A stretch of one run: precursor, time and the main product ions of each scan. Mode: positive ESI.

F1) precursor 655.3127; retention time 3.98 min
203.102|999  341.185|251  159.089|207  205.107|173  204.110|162  117.140|158  613.208|156  166.088|146  302.172|145  617.721|137

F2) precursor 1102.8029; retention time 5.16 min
562.899|999  560.901|591  564.899|525  540.914|498  561.898|348  542.910|301  563.904|268  566.921|194  541.914|192  543.916|171

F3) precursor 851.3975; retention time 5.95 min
437.194|999  438.199|534  439.202|175  217.876|135  262.901|117  251.126|114  315.669|112  184.108|109  205.089|105  424.170|104

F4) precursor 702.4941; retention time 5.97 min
288.290|999  289.294|342  286.276|140  437.186|118  184.075|92  164.919|77  219.202|77  246.227|75  399.936|75  124.991|74

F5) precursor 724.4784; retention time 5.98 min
437.194|999  438.203|344  142.939|155  437.252|155  439.196|155  506.283|148  315.115|139  385.207|137  181.062|135  627.452|135

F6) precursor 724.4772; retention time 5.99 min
437.193|999  438.200|272  238.098|140  305.118|122  291.930|117  162.047|112  133.083|109  270.870|104  429.156|104  436.194|102

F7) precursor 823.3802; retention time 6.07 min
437.193|999  438.199|171  409.170|149  439.194|145  579.862|119  164.916|108  636.982|108  346.129|107  407.243|107  599.016|105

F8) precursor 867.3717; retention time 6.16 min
453.169|999  454.171|192  455.170|101  453.222|46  438.203|42  437.190|22  453.402|21  454.239|21  478.923|18  439.271|18

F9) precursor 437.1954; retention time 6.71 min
437.194|999  303.117|291  98.984|193  148.087|173  167.042|173  242.031|166  125.071|162  184.070|146  273.099|139  151.050|134

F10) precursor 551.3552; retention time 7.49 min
551.355|999  184.073|258  104.105|97  301.140|87  287.143|80  532.380|66  185.078|65  277.216|64  227.111|64  83.007|61

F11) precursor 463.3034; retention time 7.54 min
463.304|999  294.318|164  145.074|81  337.169|81  312.326|78  203.181|72  282.091|66  230.196|64  142.056|63  164.027|62

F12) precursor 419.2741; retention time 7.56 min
419.276|999  305.029|178  148.145|108  242.195|106  229.005|105  142.061|103  123.147|102  225.070|102  149.058|99  297.119|97

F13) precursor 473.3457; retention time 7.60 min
473.345|999  81.067|106  305.166|103  151.043|94  191.113|93  313.212|90  204.187|89  357.989|86  305.229|84  86.093|83

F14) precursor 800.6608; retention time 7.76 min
184.073|999  264.266|217  620.600|154  602.588|139  661.615|101  265.274|98  138.057|95  661.648|92  603.597|92  343.228|88

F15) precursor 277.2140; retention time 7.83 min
149.021|999  150.027|155  91.052|142  149.094|126  233.191|126  201.045|113  169.874|109  259.165|109  144.077|107  121.022|98

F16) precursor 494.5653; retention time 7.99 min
494.566|999  283.174|126  151.074|115  165.029|115  219.101|103  242.285|103  156.993|97  118.084|95  309.169|95  95.083|92

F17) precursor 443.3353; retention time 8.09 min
443.336|999  155.041|82  93.068|80  112.111|79  95.083|75  416.080|67  309.285|64  272.718|63  401.293|63  191.074|62

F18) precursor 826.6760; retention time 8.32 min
184.073|999  616.600|122  125.002|119  646.616|114  204.084|85  264.267|77  823.282|75  265.272|73  631.612|73  185.073|71

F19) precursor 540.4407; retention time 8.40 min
264.270|999  282.282|321  265.272|264  270.280|250  252.268|218  177.111|165  327.196|155  133.085|139  239.145|117  286.313|113

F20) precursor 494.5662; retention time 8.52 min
494.564|999  270.318|60  242.281|51  110.099|38  223.177|36  104.123|35  340.376|35  126.102|35  149.129|35  244.753|34

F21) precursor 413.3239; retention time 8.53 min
413.325|999  291.339|170  98.985|159  96.088|151  264.272|147  235.180|145  255.228|145  219.204|142  202.795|138  343.221|138

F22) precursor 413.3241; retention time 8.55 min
413.323|999  184.074|154  132.098|152  387.652|151  125.000|128  151.111|123  97.098|118  105.067|115  161.132|113  399.133|113

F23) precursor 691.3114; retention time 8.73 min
691.313|999  184.072|581  551.500|303  637.291|213  549.539|196  552.494|179  460.864|167  264.267|158  371.258|158  323.111|155

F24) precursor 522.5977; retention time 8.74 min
522.597|999  282.282|129  270.317|116  264.265|100  149.131|88  279.027|86  184.073|82  86.102|78  122.105|76  258.100|76

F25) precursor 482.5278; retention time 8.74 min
482.528|999  254.284|293  464.516|273  184.069|196  210.020|181  480.589|166  107.081|164  259.283|164  258.283|162  140.069|157

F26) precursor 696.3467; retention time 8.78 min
659.287|999  637.307|604  581.242|432  582.249|209  638.309|187  525.181|149  660.291|100  184.074|56  337.030|50  393.087|37

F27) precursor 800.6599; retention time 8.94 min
184.072|999  602.588|290  264.269|255  620.599|179  603.589|134  782.653|96  284.000|85  590.588|75  621.599|74  265.272|72

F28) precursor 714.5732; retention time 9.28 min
577.522|999  184.072|679  575.507|362  144.067|253  239.238|253  578.518|234  109.098|225  373.269|201  576.509|189  175.093|178

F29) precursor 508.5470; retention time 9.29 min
508.548|999  284.297|55  282.317|42  254.287|37  242.283|30  492.553|29  285.292|28  258.278|28  184.070|27  376.748|25

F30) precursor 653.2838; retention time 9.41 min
264.267|999  353.003|323  329.098|300  541.160|296  252.268|279  282.280|264  598.232|260  409.073|248  597.214|243  632.637|229

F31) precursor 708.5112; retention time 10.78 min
663.454|999  551.331|853  607.395|713  184.072|568  664.455|414  608.391|379  495.269|375  552.334|291  708.504|151  286.310|148

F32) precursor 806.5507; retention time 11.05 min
184.073|999  143.080|374  144.112|300  124.998|126  625.519|124  101.070|106  146.980|103  186.081|93  664.461|93  145.074|91

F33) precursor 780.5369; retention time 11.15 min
663.455|999  607.393|830  184.074|739  664.458|497  146.980|392  551.327|340  608.398|309  780.547|266  665.455|242  495.264|234

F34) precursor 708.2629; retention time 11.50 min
667.238|999  668.241|342  708.264|312  669.234|309  663.453|233  184.072|200  664.456|166  670.240|123  685.245|108  706.471|92

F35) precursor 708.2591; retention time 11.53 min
667.234|999  708.263|431  669.233|429  670.236|174  668.240|168  706.531|130  184.073|118  663.448|115  685.245|109  565.551|103

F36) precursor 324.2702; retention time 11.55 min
324.270|999  146.073|177  322.307|173  172.039|148  240.134|142  112.021|138  183.075|138  210.131|132  126.035|126  258.157|122

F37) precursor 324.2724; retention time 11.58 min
324.273|999  124.079|203  112.017|189  186.220|172  186.106|155  229.159|153  105.071|142  123.115|140  191.181|140  267.123|140

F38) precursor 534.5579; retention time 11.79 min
284.293|999  268.302|773  282.315|475  285.297|470  262.250|461  532.544|430  534.559|411  485.433|407  495.528|402  531.449|389

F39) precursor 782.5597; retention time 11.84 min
184.071|999  782.556|216  597.487|125  780.551|100  123.091|92  598.484|84  549.471|82  724.488|80  185.071|79  721.471|75

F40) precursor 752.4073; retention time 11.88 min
709.378|999  711.375|806  710.384|614  712.382|451  184.069|299  713.383|143  175.095|127  153.173|125  396.468|124  744.217|120

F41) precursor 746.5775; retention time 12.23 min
184.073|999  605.552|467  264.265|279  603.543|255  605.615|255  185.075|213  606.551|204  607.551|159  109.097|145  155.014|136

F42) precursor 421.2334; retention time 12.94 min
228.231|999  172.165|758  256.257|675  321.135|634  107.071|538  180.916|503  377.237|489  200.205|482  133.101|469  215.213|462

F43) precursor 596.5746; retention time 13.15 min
264.269|999  265.270|336  282.279|290  559.538|157  252.273|127  341.192|118  310.306|115  124.084|110  177.154|110  165.105|108

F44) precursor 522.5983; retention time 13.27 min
522.596|999  264.268|201  184.072|97  282.276|96  265.272|67  252.266|62  144.084|61  98.981|55  283.276|54  338.157|53

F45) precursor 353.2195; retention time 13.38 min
230.139|999  148.085|803  107.056|181  189.110|179  124.084|163  231.143|113  190.105|100  84.055|68  130.098|67  213.112|65

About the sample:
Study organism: Pseudomonas aeruginosa group
Instrument: maXis
Setting: pH 8.5
Material: sputum culture in artificial CF medium
Health: cystic fibrosis
Dataset: WinCF pH Experiments
Tags: cystic fibrosis
